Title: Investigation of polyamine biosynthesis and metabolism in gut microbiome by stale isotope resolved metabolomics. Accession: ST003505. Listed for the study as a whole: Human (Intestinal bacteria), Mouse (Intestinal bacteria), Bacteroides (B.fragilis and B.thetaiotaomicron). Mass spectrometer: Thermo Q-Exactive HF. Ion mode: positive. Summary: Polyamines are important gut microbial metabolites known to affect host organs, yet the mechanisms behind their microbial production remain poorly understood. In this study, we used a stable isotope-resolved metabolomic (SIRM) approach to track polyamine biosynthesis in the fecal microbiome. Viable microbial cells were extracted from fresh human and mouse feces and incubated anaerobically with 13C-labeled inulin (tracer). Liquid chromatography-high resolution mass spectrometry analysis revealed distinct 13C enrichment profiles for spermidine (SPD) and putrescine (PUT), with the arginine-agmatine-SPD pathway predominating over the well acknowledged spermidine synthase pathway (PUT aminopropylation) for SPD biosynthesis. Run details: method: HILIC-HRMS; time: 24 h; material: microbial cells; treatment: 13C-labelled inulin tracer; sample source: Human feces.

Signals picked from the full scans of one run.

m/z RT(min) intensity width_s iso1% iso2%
189.1344 14.23 6.7e5 16 11 -
161.1283 14.23 6.2e5 16 7 -
196.1580 14.23 3.7e5 11 - -
270.1556 14.23 3.3e5 25 - -
239.1386 14.23 3.2e5 121 16 -
234.0767 14.23 2.8e5 86 - -
137.1324 14.23 2.0e5 33 - -
136.0215 14.24 1.3e6 1 - -
133.5841 14.25 6.1e5 8 - -
104.0709 14.31 9.5e5 3 - -
80.0501 14.32 2.5e6 6 - -
74.0607 14.33 2.2e6 1 - -
136.0214 14.34 1.8e6 1 - -
104.0708 14.34 1.1e6 1 - -
139.1116 14.34 9.4e5 36 12 -
86.0969 14.34 7.5e5 3 5 -
88.0762 14.34 5.5e5 5 - -
122.0812 14.34 4.6e5 39 - -
113.1075 14.34 2.5e5 25 - -
104.0709 14.39 6.6e5 3 - -
74.0971 14.40 2.9e6 2 - -
73.0655 14.40 2.1e6 18 - -
101.0601 14.40 7.1e5 6 - -
133.5842 14.40 4.9e5 7 - -
319.1608 14.42 3.4e5 16 12 -
136.0214 14.43 1.8e6 6 - -
136.0215 14.45 1.3e6 2 - -
104.0709 14.45 9.7e5 6 - -
60.0452 14.45 8.5e5 17 - -
72.0815 14.45 4.5e5 19 - -
99.0921 14.45 3.2e5 13 7 -
132.1131 14.46 9.0e5 4 - -
133.0859 14.48 1.6e6 21 - -
136.0215 14.50 1.6e6 2 - -
104.0709 14.52 7.0e5 6 - -
136.0215 14.56 1.8e6 6 - -
60.0452 14.59 6.6e5 4 5 -
88.0762 14.60 4.2e5 8 5 -
136.0214 14.65 1.4e6 3 - -
74.0971 14.66 2.5e6 4 - -
104.0708 14.66 8.3e5 5 - -
60.0452 14.66 7.6e5 4 - -
101.0601 14.66 5.6e5 9 - -
122.0812 14.66 3.6e5 6 - -
74.0971 14.72 2.8e6 4 - -
73.0655 14.72 1.6e6 3 - -
136.0214 14.72 1.5e6 4 - -
115.0867 14.72 9.3e5 15 6 2
104.0708 14.72 7.6e5 5 - -
60.0452 14.72 6.2e5 7 5 -
122.0812 14.72 3.6e5 14 - -
88.0762 14.72 4.2e5 9 - -
74.0971 14.74 2.1e6 2 - -
136.0214 14.76 1.6e6 2 - -
228.1452 14.77 9.8e5 20 11 -
104.0709 14.77 6.8e5 4 - -
136.0215 14.78 1.4e6 3 - -
101.0601 14.79 4.7e5 7 - -
84.0813 14.81 2.2e6 2 - -
115.0867 14.82 4.9e5 5 - -
74.0971 14.85 2.3e6 2 - -
132.1131 14.85 1.4e6 2 - -
255.0972 14.86 1.6e6 23 15 -
123.0554 14.86 9.9e5 2 - -
85.0846 14.88 3.6e5 3 - -
132.1131 14.89 9.3e5 3 - -
146.1651 14.91 9.5e5 6 - -
80.0501 14.91 2.8e6 9 - -
73.0655 14.91 2.5e6 13 - -
136.0214 14.91 1.4e6 8 - -
260.1140 14.91 1.0e6 25 8 -
60.0452 14.91 1.0e6 5 - -
101.0600 14.91 8.7e5 3 - -
104.0709 14.91 7.7e5 15 - -
131.0895 14.91 4.8e5 4 - -
158.1651 14.91 3.3e5 26 - -
147.1062 14.91 3.1e5 2 - -
259.1106 14.91 2.6e5 19 - -
123.0553 14.93 1.2e6 16 7 -
129.1022 14.93 5.8e5 4 - -
275.2075 14.93 2.6e5 15 18 -
412.1952 14.93 2.0e5 17 - -
146.1651 14.95 1.3e6 14 15 -
152.1294 14.95 6.7e5 4 - -
131.0899 14.96 5.5e5 1 - -
80.0500 14.97 2.8e6 4 - -
73.0654 14.97 2.3e6 1 - -
99.0920 14.97 2.1e6 2 - -
148.1716 14.97 1.0e6 13 - -
116.0707 14.97 4.1e5 31 - -
150.1226 14.97 2.4e5 2 - -
129.1022 14.98 8.8e5 4 - -
150.1227 14.99 2.4e5 3 - -
103.1316 14.99 1.4e6 1 - -
654.2245 15.00 2.4e5 10 - -
359.2038 15.00 2.3e5 19 21 -
147.1065 15.02 4.6e5 7 - -
74.0608 15.03 1.9e6 3 - -
99.0920 15.06 2.9e6 9 7 -
80.0501 15.06 2.7e6 2 - -
